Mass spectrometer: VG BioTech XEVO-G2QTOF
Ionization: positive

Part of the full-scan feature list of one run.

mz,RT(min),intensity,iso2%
97.966,0.12,2.5e1,-
97.971,0.45,3.6e1,-
122.924,0.82,1.5e3,-
206.885,0.82,8.2e2,-
130.049,0.89,5.0e2,-
84.044,0.89,4.8e2,-
381.079,0.96,1.5e3,-
382.088,0.98,2.2e2,-
162.020,1.10,7.0e1,-
179.045,1.11,1.3e2,-
179.050,1.12,1.2e2,-
144.013,1.15,2.9e1,-
308.085,1.15,9.6e1,-
308.091,1.18,1.5e2,-
162.018,1.32,7.3e1,-
116.015,1.37,7.5e1,-
162.022,1.38,2.5e2,-
142.030,1.39,6.2e1,-
233.058,1.39,1.8e2,-
116.017,1.39,1.4e2,-
309.097,1.39,8.6e1,-
76.021,1.40,1.2e2,-
130.050,1.40,1.1e2,-
144.013,1.40,6.8e1,-
179.049,1.41,4.7e2,-
84.043,1.41,8.1e1,-
84.042,1.64,6.5e1,-
91.054,1.82,2.6e1,-
86.096,1.87,2.4e2,-
132.099,1.87,1.0e2,-
132.103,1.88,1.3e2,-
607.240,2.13,6.2e1,-
606.249,2.13,9.0e1,-
605.230,2.15,2.2e2,-
145.022,2.20,1.4e2,-
164.044,2.21,9.7e1,-
165.045,2.21,5.8e1,-
164.038,2.21,1.4e2,-
163.038,2.22,1.8e3,-
135.043,2.22,3.0e2,-
